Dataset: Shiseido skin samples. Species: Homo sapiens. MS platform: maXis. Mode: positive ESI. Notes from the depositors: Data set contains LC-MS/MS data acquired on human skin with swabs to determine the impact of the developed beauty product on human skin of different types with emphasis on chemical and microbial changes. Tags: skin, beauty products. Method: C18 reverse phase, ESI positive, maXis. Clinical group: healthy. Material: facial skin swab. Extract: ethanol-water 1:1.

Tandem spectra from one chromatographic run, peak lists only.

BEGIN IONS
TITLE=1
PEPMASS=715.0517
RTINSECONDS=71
392.8348 26
412.8404 14
428.8490 36
446.8587 29
464.8729 23
465.8979 14
466.9613 15
484.9685 25
580.9581 100
581.9597 17
END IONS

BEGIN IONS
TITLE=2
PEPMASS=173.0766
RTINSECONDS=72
114.0427 11
125.0537 19
131.0018 5
133.9807 7
134.0568 5
145.9510 5
152.0591 7
154.0759 100
156.9731 6
173.0788 56
END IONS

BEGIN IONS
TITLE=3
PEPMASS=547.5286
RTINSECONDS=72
196.9475 30
209.0643 30
345.0054 30
377.4174 28
410.6563 29
415.2729 65
458.9373 26
460.8130 29
507.8028 29
547.5283 100
END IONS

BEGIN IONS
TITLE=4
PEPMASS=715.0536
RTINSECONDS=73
332.8668 15
377.1424 16
392.8308 16
410.8411 25
428.8536 20
446.8604 21
466.9557 15
580.9619 100
581.9617 15
582.9654 17
END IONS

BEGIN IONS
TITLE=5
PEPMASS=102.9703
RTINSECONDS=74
84.9594 100
88.0245 65
95.0248 23
97.0311 78
100.0360 28
102.9701 51
END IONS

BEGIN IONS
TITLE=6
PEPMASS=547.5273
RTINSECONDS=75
106.0528 21
157.0820 35
191.0572 29
406.0517 18
436.9996 21
467.8484 19
474.8222 21
478.3145 20
510.8509 18
547.5297 100
END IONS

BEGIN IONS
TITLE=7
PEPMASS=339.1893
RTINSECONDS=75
147.0689 11
188.0693 88
189.0723 11
205.1000 100
271.9482 10
297.9010 13
305.0311 12
305.8788 10
307.9499 13
321.9889 9
END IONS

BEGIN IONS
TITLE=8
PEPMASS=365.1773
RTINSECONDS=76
229.1597 8
270.9510 8
321.0173 26
334.8622 9
336.9824 8
346.8503 8
347.3266 10
354.9320 10
356.0367 8
365.1787 100
END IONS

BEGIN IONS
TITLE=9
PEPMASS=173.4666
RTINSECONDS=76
96.0364 11
105.0402 11
114.0357 11
125.0557 9
138.9623 17
154.0584 91
154.0730 100
156.9722 11
161.0592 9
163.0769 7
END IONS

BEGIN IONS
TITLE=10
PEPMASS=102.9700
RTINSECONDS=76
79.0180 35
84.9606 100
84.9855 20
85.9635 24
88.0230 86
91.0286 23
94.9915 29
97.0338 40
100.0352 31
END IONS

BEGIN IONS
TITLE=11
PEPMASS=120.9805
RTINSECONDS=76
84.9594 100
84.9853 10
88.0215 18
102.9711 48
103.9712 7
118.0350 6
120.9803 53
END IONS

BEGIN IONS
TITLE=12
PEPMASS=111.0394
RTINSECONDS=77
79.0177 55
87.0016 56
88.0228 58
97.0267 59
100.0325 51
111.0394 100
END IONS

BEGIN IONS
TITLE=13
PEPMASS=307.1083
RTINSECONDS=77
117.0692 11
130.9994 10
148.9855 12
154.0517 14
219.0588 16
221.0417 10
262.0631 11
279.0635 15
290.9046 10
305.1577 100
END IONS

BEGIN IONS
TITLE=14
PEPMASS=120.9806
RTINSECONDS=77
78.9963 7
84.9610 100
84.9939 8
85.9640 7
102.0165 6
102.9698 29
102.9927 5
109.0581 8
120.9835 67
END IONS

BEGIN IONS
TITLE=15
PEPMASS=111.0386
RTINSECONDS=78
79.0189 64
88.0235 70
97.0292 100
100.0292 32
111.0423 29
END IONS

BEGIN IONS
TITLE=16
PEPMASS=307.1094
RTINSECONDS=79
191.0621 15
210.9961 12
211.0652 14
221.9180 13
229.0804 12
230.8976 11
237.8914 16
305.0296 13
305.1597 97
307.1088 100
END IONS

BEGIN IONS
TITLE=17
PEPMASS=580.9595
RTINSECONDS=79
374.8244 49
375.8323 39
392.8293 43
410.8445 45
428.8588 41
430.8436 44
446.8662 37
464.8783 71
484.9715 49
580.9517 100
END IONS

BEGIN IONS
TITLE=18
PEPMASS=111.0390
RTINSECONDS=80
79.0183 100
79.0947 9
87.0051 63
88.0238 57
97.0291 65
100.0278 70
END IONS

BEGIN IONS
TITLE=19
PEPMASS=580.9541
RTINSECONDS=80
368.8831 25
407.0132 26
410.8470 42
411.8492 38
428.8493 99
446.8657 27
464.8593 33
484.9645 68
562.9517 35
580.9540 100
END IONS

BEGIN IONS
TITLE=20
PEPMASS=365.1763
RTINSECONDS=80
188.0715 11
229.0640 11
237.0647 10
241.9358 12
303.0063 13
304.9561 10
321.0152 27
324.9532 10
349.1481 13
365.1760 100
END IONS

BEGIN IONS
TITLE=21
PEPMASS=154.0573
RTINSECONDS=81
105.0382 8
110.0289 2
114.0420 3
125.0559 6
132.0435 7
134.0600 3
141.0492 4
144.0242 3
151.0262 3
154.0570 100
END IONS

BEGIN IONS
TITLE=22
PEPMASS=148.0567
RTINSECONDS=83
78.0236 34
84.9568 31
96.0328 24
104.9748 25
105.0368 73
114.0409 70
117.0484 55
133.0189 54
139.0497 100
148.0598 71
END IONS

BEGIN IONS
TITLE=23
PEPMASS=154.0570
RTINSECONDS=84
96.0329 3
105.0361 4
110.0289 2
114.0462 6
119.0351 4
132.0440 11
133.0173 4
141.0515 3
151.0269 3
154.0572 100
END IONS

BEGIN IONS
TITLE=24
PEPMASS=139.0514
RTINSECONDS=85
84.9594 29
95.0238 4
102.9704 42
104.0290 10
118.0058 5
120.9810 40
126.0429 21
134.9433 3
137.0173 9
139.0523 100
END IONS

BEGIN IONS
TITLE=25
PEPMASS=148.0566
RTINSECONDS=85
84.9571 16
97.9886 12
105.0397 25
114.0461 26
115.0480 13
120.9826 11
123.0460 15
126.0462 23
139.0506 100
148.0570 78
END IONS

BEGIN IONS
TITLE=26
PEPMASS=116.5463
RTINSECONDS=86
96.0327 22
96.1156 11
99.0471 21
105.0368 100
105.0829 22
114.0426 66
115.0061 21
END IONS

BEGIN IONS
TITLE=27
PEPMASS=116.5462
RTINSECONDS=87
78.0221 56
96.0322 82
105.0369 77
114.0455 100
END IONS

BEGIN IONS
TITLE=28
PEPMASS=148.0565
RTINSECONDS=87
87.0464 4
109.9781 9
113.0396 5
117.0411 4
120.9964 4
126.0413 11
134.9768 6
137.0117 5
139.0514 100
148.0573 77
END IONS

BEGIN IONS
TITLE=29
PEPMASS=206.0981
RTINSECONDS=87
117.0357 7
126.0422 12
134.9415 6
135.0451 6
139.0508 100
148.0566 67
149.0648 9
168.9341 7
188.9713 6
202.0595 7
END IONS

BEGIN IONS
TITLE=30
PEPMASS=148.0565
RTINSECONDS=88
87.0256 16
96.9984 16
105.0399 27
108.0424 14
117.0400 25
126.0456 36
139.0320 15
139.0513 100
144.9849 16
148.0561 36
END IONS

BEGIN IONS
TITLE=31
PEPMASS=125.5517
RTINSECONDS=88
88.9523 25
89.9598 27
97.0066 47
97.9924 29
98.9619 19
102.9713 29
105.0386 100
106.0011 7
107.0017 19
114.0439 43
END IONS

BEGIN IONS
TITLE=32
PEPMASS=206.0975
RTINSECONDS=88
126.0443 9
139.0509 100
140.0511 4
148.0566 50
156.0453 5
188.9785 8
END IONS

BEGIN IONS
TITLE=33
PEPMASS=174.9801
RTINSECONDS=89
114.0409 9
124.0448 9
125.0033 13
125.9710 10
154.0592 100
156.0531 9
156.9667 23
157.9693 13
163.9615 10
174.9779 81
END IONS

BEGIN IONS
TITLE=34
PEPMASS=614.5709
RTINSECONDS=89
154.0558 100
191.0607 26
450.8621 16
465.7473 13
466.9987 12
487.5757 13
495.7432 13
498.3214 19
547.5251 49
548.0255 12
END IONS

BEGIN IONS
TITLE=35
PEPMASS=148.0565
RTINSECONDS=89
78.0238 7
84.9680 6
105.0389 15
114.0457 15
125.0258 11
126.0449 23
130.0098 7
139.0518 100
145.0157 6
148.0571 84
END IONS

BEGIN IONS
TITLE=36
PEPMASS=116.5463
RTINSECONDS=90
92.9848 14
100.0215 23
105.0388 85
114.0436 100
END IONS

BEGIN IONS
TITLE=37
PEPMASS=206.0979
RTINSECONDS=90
120.0862 8
134.9409 14
139.0523 100
140.0483 13
148.0576 77
149.0540 10
170.9666 10
186.9650 8
188.0718 15
188.9747 25
END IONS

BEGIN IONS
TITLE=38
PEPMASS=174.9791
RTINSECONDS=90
96.9947 5
97.0340 5
105.0422 8
127.0303 6
135.9787 6
154.0560 33
154.1302 7
156.9679 21
158.0014 5
174.9815 100
END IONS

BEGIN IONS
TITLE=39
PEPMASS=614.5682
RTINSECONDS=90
154.0583 100
156.0713 27
452.9867 30
454.7471 28
505.9833 23
545.9925 22
547.5174 25
547.5502 24
564.2814 35
565.9580 22
END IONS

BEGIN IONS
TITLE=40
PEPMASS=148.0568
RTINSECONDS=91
84.9602 6
105.0398 26
106.9519 8
116.9735 7
117.0410 11
118.0631 7
126.0449 17
137.0140 6
139.0516 100
148.0579 30
END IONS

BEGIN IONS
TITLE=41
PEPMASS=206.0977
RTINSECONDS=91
117.0400 5
126.0432 6
135.0449 7
139.0510 100
148.0562 40
150.0572 8
153.9565 6
183.1735 5
189.0447 6
202.9792 5
END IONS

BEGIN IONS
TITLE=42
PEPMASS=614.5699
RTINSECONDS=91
154.0728 92
155.0628 34
191.0581 32
259.9762 28
280.9202 25
281.8960 28
466.8031 27
512.7590 29
547.5248 100
556.5400 26
END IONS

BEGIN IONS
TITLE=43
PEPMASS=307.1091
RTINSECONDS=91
115.0772 13
117.0876 15
191.0280 12
261.1171 12
263.0898 14
273.9276 14
275.1570 13
296.9122 13
305.1512 18
307.1087 100
END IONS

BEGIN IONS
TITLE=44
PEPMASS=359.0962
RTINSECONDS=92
193.0618 17
197.9437 11
214.1264 11
219.0778 18
241.0642 13
263.1068 100
264.1107 11
267.0726 12
290.9229 11
311.0967 19
END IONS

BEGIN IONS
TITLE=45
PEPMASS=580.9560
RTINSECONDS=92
374.8190 42
392.8278 70
410.8448 65
428.8531 100
446.8633 44
464.8810 54
466.9556 31
502.9896 38
563.9517 37
580.9538 64
END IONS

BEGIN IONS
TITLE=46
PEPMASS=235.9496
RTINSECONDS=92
133.0153 16
151.0271 25
191.0586 43
198.9305 19
207.0340 16
207.0518 21
209.0672 18
216.9379 15
219.0537 100
235.9490 19
END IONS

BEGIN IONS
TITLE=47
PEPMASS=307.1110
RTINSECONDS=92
203.9925 28
217.0993 34
227.2802 28
231.0264 23
261.1127 25
275.1430 23
287.9254 34
291.0203 23
305.0630 26
305.1578 100
END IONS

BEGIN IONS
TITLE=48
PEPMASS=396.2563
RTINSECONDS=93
123.0793 17
158.1175 100
239.1494 36
240.0987 14
280.9902 14
284.9455 12
301.9098 12
307.1046 16
308.2886 13
396.2513 30
END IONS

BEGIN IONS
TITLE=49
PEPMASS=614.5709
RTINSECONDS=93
154.0564 100
183.0527 14
307.1008 13
322.8904 14
350.0347 15
419.2623 12
528.7951 13
531.4714 15
547.5281 25
556.5482 19
END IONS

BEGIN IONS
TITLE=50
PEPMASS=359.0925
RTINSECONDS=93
122.1022 9
203.9175 8
205.9231 9
227.0355 14
263.1060 100
264.1132 10
267.0751 10
311.0944 14
331.2189 9
338.9081 8
END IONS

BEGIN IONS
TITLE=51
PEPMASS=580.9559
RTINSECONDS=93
154.1752 26
368.8872 26
374.8227 29
392.8370 48
410.8477 29
428.8583 100
464.8705 26
485.9621 27
562.9423 40
580.9564 63
END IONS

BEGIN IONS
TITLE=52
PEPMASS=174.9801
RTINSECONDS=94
97.9892 6
105.0328 5
115.0093 7
133.0457 5
134.0591 6
141.0500 7
148.0574 6
154.0564 81
158.9699 6
174.9819 100
END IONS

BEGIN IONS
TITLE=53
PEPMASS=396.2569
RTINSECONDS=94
158.1175 100
159.1175 26
239.1498 86
263.0383 31
263.1063 18
307.1045 33
336.8880 25
353.9451 18
392.9185 17
396.2546 57
END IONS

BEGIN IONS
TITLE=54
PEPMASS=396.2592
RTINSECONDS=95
95.0849 30
158.1175 100
239.1487 80
240.1476 18
263.0441 27
263.1008 20
271.9287 16
368.8726 28
369.3776 16
396.2623 41
END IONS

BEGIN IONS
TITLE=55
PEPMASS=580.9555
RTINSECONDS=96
392.8279 53
410.8436 96
428.8536 43
446.8632 34
447.8731 26
464.8844 31
484.9662 40
502.9986 36
562.9561 42
580.9470 100
END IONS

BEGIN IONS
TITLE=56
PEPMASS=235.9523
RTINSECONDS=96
171.0393 14
189.0407 11
191.0560 21
199.9269 7
207.0574 16
209.0703 37
216.9425 17
218.9347 10
219.0543 100
235.9500 7
END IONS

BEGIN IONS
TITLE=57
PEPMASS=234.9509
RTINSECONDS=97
139.0507 22
169.0625 11
191.0569 21
198.9449 17
209.0688 36
216.9427 16
218.9410 15
219.0552 100
219.9996 12
234.9471 86
END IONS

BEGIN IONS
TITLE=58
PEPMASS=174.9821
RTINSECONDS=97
130.0227 4
151.0181 5
154.0594 34
156.0686 5
156.9555 6
156.9738 9
157.0469 3
158.0100 6
158.9652 5
174.9829 100
END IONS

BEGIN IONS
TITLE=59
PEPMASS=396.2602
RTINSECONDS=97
123.0832 21
158.1176 100
158.1599 8
159.1219 11
239.1476 46
241.9359 11
263.1055 18
263.2466 9
279.0695 15
396.2552 17
END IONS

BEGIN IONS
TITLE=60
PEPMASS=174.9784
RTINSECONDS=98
116.9702 4
124.9738 4
140.9475 5
143.9860 4
154.0559 13
155.9757 5
156.9719 18
157.0887 5
158.0016 8
174.9818 100
END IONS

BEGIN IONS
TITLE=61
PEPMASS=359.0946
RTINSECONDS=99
149.0390 6
157.1177 7
193.0646 19
232.9352 6
233.9360 7
235.9016 7
243.0342 11
263.1056 100
264.1114 11
319.3683 7
END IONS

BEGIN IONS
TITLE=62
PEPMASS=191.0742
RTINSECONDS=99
77.0576 12
84.9601 17
125.0333 15
125.9885 12
129.0224 14
147.0452 15
162.0047 68
173.9835 15
174.9926 14
191.0777 100
END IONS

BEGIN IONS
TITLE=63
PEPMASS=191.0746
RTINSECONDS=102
84.9605 14
115.1074 12
117.9296 8
125.9850 21
138.0445 7
156.9678 11
162.0109 8
166.9690 6
166.9833 6
191.0759 100
END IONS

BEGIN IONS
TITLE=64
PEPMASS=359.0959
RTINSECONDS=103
122.0967 6
157.0800 6
193.0641 13
193.9472 8
263.1078 100
264.1135 15
291.1363 6
311.1022 18
312.1047 8
330.4069 7
END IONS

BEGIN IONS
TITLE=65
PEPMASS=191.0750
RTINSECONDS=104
84.9588 11
138.0464 26
143.9938 19
147.0488 15
160.0560 11
161.0141 10
162.0061 49
169.0666 10
174.9797 11
191.0721 100
END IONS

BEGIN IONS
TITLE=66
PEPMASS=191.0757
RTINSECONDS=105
143.9953 28
148.0636 11
156.9636 16
160.0595 41
161.0542 12
162.0082 19
169.0659 18
174.9715 13
174.9963 11
191.0739 100
END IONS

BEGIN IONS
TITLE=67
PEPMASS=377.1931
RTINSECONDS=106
139.0512 49
148.0585 12
233.0791 5
258.1228 100
263.1076 30
END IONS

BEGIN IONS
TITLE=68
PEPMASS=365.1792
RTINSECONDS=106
120.0824 8
154.0716 7
238.8544 7
239.1483 10
249.1016 6
277.0923 22
293.0263 7
295.1038 13
330.8770 7
365.1778 100
END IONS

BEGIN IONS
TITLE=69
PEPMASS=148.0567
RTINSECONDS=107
95.0272 4
96.0331 5
113.0352 4
117.0379 5
126.0417 17
139.0520 100
145.0192 4
148.0574 43
END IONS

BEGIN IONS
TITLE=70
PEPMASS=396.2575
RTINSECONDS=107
123.0789 7
158.1183 100
159.1185 16
239.1501 82
240.1542 12
263.0783 9
263.1072 19
307.1070 6
351.1339 6
396.2581 25
END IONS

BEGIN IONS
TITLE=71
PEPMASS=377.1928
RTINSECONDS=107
139.0520 46
148.0584 10
258.1230 100
259.1270 8
263.1067 21
277.0966 5
END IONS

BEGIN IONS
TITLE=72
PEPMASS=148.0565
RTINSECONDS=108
104.0318 7
105.0380 7
114.0422 5
117.0380 15
126.0432 13
130.0153 5
135.0499 4
139.0525 100
140.0543 5
148.0583 40
END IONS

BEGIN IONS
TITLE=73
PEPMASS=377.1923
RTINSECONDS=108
139.0522 43
148.0555 13
258.1227 100
259.1314 4
260.1176 5
263.1062 24
END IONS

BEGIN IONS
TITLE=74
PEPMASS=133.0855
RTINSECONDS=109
89.0594 58
114.0412 26
114.0942 24
124.9716 29
133.0839 100
END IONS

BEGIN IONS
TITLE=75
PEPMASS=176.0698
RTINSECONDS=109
89.0624 5
110.0293 3
132.0448 6
133.9778 3
141.0468 4
149.0182 3
154.0567 25
156.9947 3
159.1546 3
176.0704 100
END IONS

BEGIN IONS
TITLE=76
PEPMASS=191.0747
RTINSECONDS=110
84.9608 7
97.0228 5
138.0435 9
141.0502 4
143.9967 7
147.0497 13
160.0604 11
162.0075 6
169.0641 8
191.0759 100
END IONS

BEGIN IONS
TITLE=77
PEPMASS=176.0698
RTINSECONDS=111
100.9907 1
132.0434 3
138.9626 2
141.0484 1
145.0502 1
154.0560 15
155.0585 1
156.9703 2
158.0106 1
176.0705 100
END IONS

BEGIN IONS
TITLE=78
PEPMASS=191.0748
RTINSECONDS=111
100.9905 2
125.9885 4
132.0430 5
147.0491 4
160.0568 23
162.0095 4
166.0792 2
169.0601 13
182.0700 2
191.0748 100
END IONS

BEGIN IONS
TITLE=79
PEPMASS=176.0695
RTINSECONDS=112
117.0367 1
119.0348 1
125.0052 1
132.0453 3
145.0180 1
154.0567 12
155.0557 1
156.9774 1
157.9981 1
176.0702 100
END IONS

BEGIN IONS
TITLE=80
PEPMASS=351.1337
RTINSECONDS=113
215.0138 10
219.0539 10
237.0637 31
263.0785 13
273.0524 9
307.1049 10
307.1414 8
349.1454 9
349.1818 10
351.1368 100
END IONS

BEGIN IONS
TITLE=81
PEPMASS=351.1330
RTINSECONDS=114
219.0540 18
237.0630 22
255.0537 7
263.0760 11
273.0562 6
307.1044 15
333.0264 7
349.1452 9
349.1802 11
351.1361 100
END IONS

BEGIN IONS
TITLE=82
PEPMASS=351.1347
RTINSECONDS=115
219.0538 13
237.0657 24
263.0845 9
273.0556 6
307.1092 12
307.1431 9
333.0236 10
349.1425 6
349.1868 9
351.1381 100
END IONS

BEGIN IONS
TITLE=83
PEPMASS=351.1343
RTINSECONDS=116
175.0283 5
197.0050 5
209.0704 4
219.0564 15
237.0639 20
245.0721 4
263.0815 4
307.1037 19
349.1861 6
351.1387 100
END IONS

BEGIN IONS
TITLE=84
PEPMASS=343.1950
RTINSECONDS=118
101.0589 10
145.0845 33
173.0510 13
181.1108 16
195.1274 16
209.0676 18
239.1388 11
308.9463 13
332.1445 10
343.1968 100
END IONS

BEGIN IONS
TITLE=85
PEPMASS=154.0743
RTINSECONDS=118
87.0279 60
95.0267 36
113.9641 36
133.9781 17
134.9880 20
136.1053 31
143.0156 40
151.0304 26
154.0753 100
END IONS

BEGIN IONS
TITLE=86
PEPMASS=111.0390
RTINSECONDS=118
87.0035 35
90.5281 35
97.8235 23
98.5129 27
99.5322 100
107.5155 31
108.5391 65
END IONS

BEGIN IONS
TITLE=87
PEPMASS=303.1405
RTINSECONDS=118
96.0914 8
173.0323 7
176.0656 6
204.9296 6
236.9884 8
255.0550 6
275.1520 6
285.0625 8
301.1729 6
303.1400 100
END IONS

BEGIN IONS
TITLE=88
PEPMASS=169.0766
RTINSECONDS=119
109.0298 70
123.0210 64
124.0560 95
127.0459 63
137.0362 69
150.0486 100
150.0712 65
151.0261 82
152.9670 63
162.0373 61
END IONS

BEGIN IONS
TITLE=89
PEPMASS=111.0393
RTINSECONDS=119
79.0191 63
88.0219 100
91.0284 37
97.0245 33
99.0162 29
100.0322 37
END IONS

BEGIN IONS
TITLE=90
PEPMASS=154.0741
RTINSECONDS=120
97.0110 10
105.0359 27
121.0289 10
125.9831 10
133.0178 12
138.0263 11
142.9806 10
145.9861 12
148.0230 9
154.0760 100
END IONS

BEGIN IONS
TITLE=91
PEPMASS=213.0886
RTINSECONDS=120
84.0526 5
138.0464 6
146.9158 5
160.0593 10
167.0688 5
169.0592 13
191.0751 11
194.9456 6
195.1221 22
213.0888 100
END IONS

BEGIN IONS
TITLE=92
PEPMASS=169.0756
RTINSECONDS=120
86.9578 38
115.0495 76
124.0643 56
133.0316 40
137.0638 100
139.0520 43
147.0656 61
151.0966 43
153.0916 39
157.0532 71
END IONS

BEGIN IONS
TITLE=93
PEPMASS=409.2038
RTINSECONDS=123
89.0556 3
207.0626 3
233.0733 7
277.0958 3
309.2087 3
314.8389 3
321.1222 19
354.0524 3
367.1102 3
409.2039 100
END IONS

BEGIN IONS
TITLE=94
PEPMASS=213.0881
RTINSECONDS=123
132.0437 8
138.0408 4
154.0532 4
154.1269 4
160.0598 10
161.0628 7
169.0636 5
182.0687 8
191.0759 10
213.0891 100
END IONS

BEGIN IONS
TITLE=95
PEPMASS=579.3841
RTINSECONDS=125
234.1845 23
280.1898 100
281.1927 17
283.1732 29
297.2166 83
298.2204 13
579.3846 64
END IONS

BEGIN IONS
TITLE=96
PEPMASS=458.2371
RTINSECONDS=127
176.0690 100
178.0707 6
317.1509 36
317.6561 15
319.1487 6
321.1242 9
END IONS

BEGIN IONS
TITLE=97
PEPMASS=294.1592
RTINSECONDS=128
111.1148 20
130.0615 21
136.0741 34
139.0495 24
153.0779 100
157.0851 24
225.0453 28
233.0689 23
276.9315 27
280.1888 48
END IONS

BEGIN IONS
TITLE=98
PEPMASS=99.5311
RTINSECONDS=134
79.0175 41
88.5234 17
97.0294 100
99.5342 40
END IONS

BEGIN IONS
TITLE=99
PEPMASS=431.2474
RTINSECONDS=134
101.0590 8
133.0869 7
145.0882 11
163.0962 6
195.1204 3
207.1212 7
225.1339 6
251.1464 3
395.1552 9
431.2491 100
END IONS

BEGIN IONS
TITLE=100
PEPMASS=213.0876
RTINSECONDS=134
143.1044 14
145.0512 16
160.0572 34
167.0627 15
176.0682 16
180.9723 12
190.0035 16
195.1219 24
207.0528 16
213.0885 100
END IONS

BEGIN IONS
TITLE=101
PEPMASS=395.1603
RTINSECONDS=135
182.0647 4
207.0548 10
233.0683 5
235.1026 38
263.0772 8
307.1073 6
316.0003 4
347.0792 4
374.9057 4
395.1598 100
END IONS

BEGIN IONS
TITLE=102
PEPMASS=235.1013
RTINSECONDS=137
121.0400 2
138.0470 4
160.0555 18
167.0643 7
182.0693 23
182.1899 3
193.0393 4
204.0895 3
213.0889 12
235.0995 100
END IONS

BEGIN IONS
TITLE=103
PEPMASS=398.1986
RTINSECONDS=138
133.0861 8
145.0835 6
160.0554 7
182.0696 10
235.1008 100
327.1965 10
365.1451 5
END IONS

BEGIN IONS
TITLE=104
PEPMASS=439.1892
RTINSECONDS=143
245.9671 2
263.0784 6
273.1429 2
294.1272 2
340.1389 2
395.1508 5
400.9381 2
428.8363 2
437.1974 5
439.1909 100
END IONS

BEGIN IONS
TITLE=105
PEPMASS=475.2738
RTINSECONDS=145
101.0596 6
133.0868 13
145.0864 13
163.0959 5
189.1127 6
207.1211 5
269.1577 4
294.1311 3
307.1715 4
475.2737 100
END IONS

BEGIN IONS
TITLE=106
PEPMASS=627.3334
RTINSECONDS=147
167.0632 5
182.0707 11
204.0823 7
257.1138 100
END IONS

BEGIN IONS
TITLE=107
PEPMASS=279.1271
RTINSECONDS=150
154.0578 3
167.0660 6
182.0695 6
189.0772 6
204.0831 14
211.0912 3
219.0547 2
226.0967 12
257.1161 4
279.1284 100
END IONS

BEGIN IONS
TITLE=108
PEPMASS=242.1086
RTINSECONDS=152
145.0495 9
148.0569 2
152.0570 6
154.0554 2
167.0637 27
174.0744 4
189.0788 3
220.0958 6
239.9332 2
242.1098 100
END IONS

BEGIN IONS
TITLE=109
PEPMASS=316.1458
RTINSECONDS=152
175.0260 6
182.0678 19
188.0694 4
204.0826 10
219.0547 3
237.0643 7
241.1015 10
250.0756 3
263.1156 9
316.1463 100
END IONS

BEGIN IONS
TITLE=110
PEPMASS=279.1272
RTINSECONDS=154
89.0645 9
154.0703 9
160.0553 9
167.0739 10
176.0671 9
182.0710 17
193.0610 8
195.0795 8
263.1048 14
279.1265 100
END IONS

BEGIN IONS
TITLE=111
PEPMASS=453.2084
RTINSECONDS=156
283.0804 1
291.0327 1
334.8456 1
409.1765 1
414.8640 1
432.8696 1
433.8652 1
438.2243 2
451.2141 10
453.2089 100
END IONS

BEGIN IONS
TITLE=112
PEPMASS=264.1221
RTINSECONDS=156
167.0667 12
174.0715 4
189.0798 7
196.0852 4
198.0824 4
211.0892 4
220.0949 7
242.1101 12
262.1391 3
264.1231 100
END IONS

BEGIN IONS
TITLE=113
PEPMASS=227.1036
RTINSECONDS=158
116.9893 7
173.0537 7
180.0717 6
183.0784 9
189.0431 13
205.0933 20
207.0533 5
207.9839 10
209.0722 9
227.1021 100
END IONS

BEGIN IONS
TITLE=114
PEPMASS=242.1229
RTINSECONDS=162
133.0889 25
154.0764 23
166.0881 31
176.0830 24
188.0987 22
191.0729 43
193.0637 40
213.0674 23
214.9253 24
219.0838 100
END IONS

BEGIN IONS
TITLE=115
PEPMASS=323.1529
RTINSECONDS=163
89.0605 6
133.0842 8
145.0544 6
211.0902 7
226.0965 21
233.1051 11
248.1090 17
270.1218 9
277.0964 23
323.1540 100
END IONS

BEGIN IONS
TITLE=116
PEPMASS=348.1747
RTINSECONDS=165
191.0777 10
255.0437 18
271.1247 11
282.8780 12
300.9205 12
324.1563 17
327.1165 14
345.6667 51
346.1640 17
348.1745 100
END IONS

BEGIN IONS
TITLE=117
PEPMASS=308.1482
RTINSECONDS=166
167.0688 9
181.9751 5
219.0529 5
240.1158 5
255.1168 5
264.1305 5
269.9209 6
286.1392 14
306.1700 7
308.1482 100
END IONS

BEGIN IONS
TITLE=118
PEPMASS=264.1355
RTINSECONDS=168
133.0882 74
166.0817 100
166.1039 65
191.0610 65
193.0564 50
210.0437 42
219.0809 74
232.1302 55
235.1082 43
261.1177 71
END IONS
